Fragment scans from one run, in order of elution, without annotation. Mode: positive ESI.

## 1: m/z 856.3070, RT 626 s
[115.074, 33],[117.093, 75],[157.120, 35],[175.133, 84],[186.125, 33],[233.175, 72],[234.179, 38],[380.242, 32],[389.251, 76],[409.269, 29],[429.280, 30],[447.292, 100],[467.313, 50],[487.327, 32],[496.330, 39],[505.333, 52],[525.354, 28],[525.855, 28],[554.370, 51],[563.371, 30],[583.895, 29],[621.420, 76],[679.469, 58],[699.470, 27],[737.502, 50],[795.546, 53],[796.545, 42],[853.594, 55]

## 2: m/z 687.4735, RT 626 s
[115.077, 8],[186.124, 7],[313.204, 6],[331.206, 10],[371.236, 12],[380.248, 18],[389.252, 19],[390.267, 7],[409.266, 15],[409.768, 11],[438.288, 8],[438.793, 6],[447.295, 22],[496.327, 11],[496.837, 6],[503.309, 6],[505.330, 15],[506.331, 6],[525.348, 13],[525.852, 6],[563.379, 18],[564.376, 7],[604.409, 6],[621.419, 13],[641.940, 11],[679.456, 25],[680.461, 7],[687.471, 100]

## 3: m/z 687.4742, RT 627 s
[190.899, 13],[233.177, 11],[331.208, 11],[380.247, 13],[380.745, 11],[389.250, 23],[409.263, 12],[438.290, 24],[438.785, 10],[447.290, 29],[448.299, 13],[467.309, 14],[467.802, 8],[496.329, 16],[496.834, 9],[505.334, 35],[525.344, 8],[525.850, 11],[554.372, 8],[563.377, 11],[564.378, 14],[583.382, 12],[583.897, 8],[612.918, 8],[621.421, 18],[679.461, 25],[680.467, 8],[687.473, 100]

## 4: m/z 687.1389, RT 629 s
[117.090, 8],[175.134, 5],[190.900, 7],[233.176, 13],[313.199, 7],[331.208, 9],[380.248, 10],[389.251, 10],[409.264, 12],[438.293, 12],[447.295, 23],[467.306, 8],[496.330, 9],[503.319, 6],[505.335, 14],[506.339, 5],[525.342, 8],[553.360, 5],[554.376, 6],[563.378, 14],[564.388, 6],[612.420, 6],[621.419, 14],[622.426, 7],[641.441, 6],[679.457, 15],[680.474, 7],[687.136, 100]

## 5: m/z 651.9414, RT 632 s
[117.091, 18],[233.175, 14],[313.200, 17],[377.253, 9],[380.252, 10],[389.251, 24],[409.267, 34],[409.774, 11],[438.289, 12],[438.786, 16],[447.295, 11],[448.306, 13],[467.312, 26],[496.327, 27],[497.333, 13],[503.332, 14],[505.338, 14],[512.672, 20],[525.355, 30],[554.374, 20],[554.873, 11],[563.380, 18],[564.394, 9],[583.905, 10],[612.415, 12],[612.909, 20],[621.418, 30],[651.945, 100]

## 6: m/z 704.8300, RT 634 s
[101.096, 26],[117.090, 37],[157.121, 34],[175.129, 35],[181.086, 26],[233.177, 27],[313.201, 39],[331.208, 29],[351.227, 37],[380.243, 37],[389.246, 56],[409.267, 49],[409.774, 28],[425.897, 29],[438.280, 46],[447.292, 94],[448.293, 43],[467.310, 34],[467.807, 62],[505.337, 77],[506.341, 47],[525.862, 35],[563.374, 55],[621.420, 100],[678.467, 27],[679.462, 45],[680.457, 33],[686.803, 30]

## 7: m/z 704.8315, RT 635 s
[117.095, 28],[157.099, 20],[157.122, 46],[175.135, 40],[233.175, 23],[313.203, 41],[380.248, 55],[380.752, 18],[389.250, 84],[447.294, 100],[448.293, 36],[467.312, 64],[496.331, 32],[503.317, 21],[505.332, 82],[506.342, 22],[545.366, 28],[554.372, 31],[563.380, 70],[574.390, 21],[583.391, 27],[621.417, 73],[622.419, 26],[624.426, 25],[641.929, 19],[679.462, 55],[680.457, 37],[691.472, 24]

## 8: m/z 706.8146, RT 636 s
[115.075, 14],[117.092, 19],[184.887, 11],[290.984, 9],[371.240, 18],[380.249, 10],[389.253, 36],[390.254, 12],[409.271, 19],[438.286, 13],[438.780, 14],[447.296, 22],[467.309, 21],[467.809, 26],[496.332, 49],[505.335, 24],[525.348, 28],[525.852, 19],[554.379, 15],[563.384, 20],[564.391, 10],[583.881, 13],[621.418, 47],[622.431, 19],[641.434, 13],[679.466, 15],[680.467, 20],[706.818, 100]

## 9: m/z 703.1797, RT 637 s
[117.093, 47],[175.139, 35],[255.156, 20],[313.195, 20],[331.213, 26],[351.224, 17],[380.244, 22],[389.253, 65],[409.271, 25],[429.292, 17],[438.290, 45],[438.789, 22],[445.280, 18],[447.291, 100],[467.813, 18],[487.324, 17],[496.330, 35],[496.837, 41],[503.322, 21],[505.337, 77],[506.345, 24],[563.376, 62],[583.904, 19],[619.403, 22],[621.415, 47],[622.430, 18],[679.464, 65],[680.459, 31]

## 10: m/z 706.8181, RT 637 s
[115.077, 14],[157.123, 8],[175.133, 11],[186.124, 9],[255.158, 9],[313.196, 11],[371.239, 10],[380.245, 11],[389.252, 20],[409.262, 18],[436.278, 8],[447.295, 25],[467.313, 8],[467.808, 9],[496.337, 8],[496.829, 8],[505.329, 11],[525.845, 11],[554.362, 11],[554.874, 9],[561.372, 12],[563.381, 17],[612.412, 8],[621.420, 20],[641.432, 8],[679.458, 27],[680.464, 24],[706.818, 100]

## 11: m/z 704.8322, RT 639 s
[117.090, 17],[175.133, 58],[197.118, 20],[233.174, 26],[331.204, 17],[389.251, 58],[409.269, 39],[409.764, 17],[438.289, 31],[438.785, 19],[439.293, 20],[447.295, 86],[448.298, 19],[467.316, 21],[467.809, 24],[496.333, 50],[496.829, 23],[505.335, 100],[525.353, 41],[554.367, 25],[554.871, 38],[563.374, 89],[564.370, 21],[621.421, 73],[622.422, 25],[641.431, 23],[679.460, 44],[680.456, 27]

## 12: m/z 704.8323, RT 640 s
[117.092, 64],[157.123, 28],[175.134, 31],[233.175, 42],[313.199, 28],[314.201, 23],[331.211, 52],[380.239, 22],[380.743, 22],[389.253, 100],[409.270, 37],[429.288, 24],[438.288, 54],[438.792, 27],[447.292, 97],[467.312, 37],[467.805, 39],[496.329, 56],[505.330, 71],[524.842, 23],[525.353, 27],[554.369, 25],[563.380, 92],[612.409, 40],[621.419, 92],[622.421, 49],[679.453, 92],[680.464, 22]

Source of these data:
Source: Mus musculus
Mass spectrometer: impact
Material: caecum tissue
Method: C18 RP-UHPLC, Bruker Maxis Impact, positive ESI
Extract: methanol-water (1:1)
Health: healthy
Study: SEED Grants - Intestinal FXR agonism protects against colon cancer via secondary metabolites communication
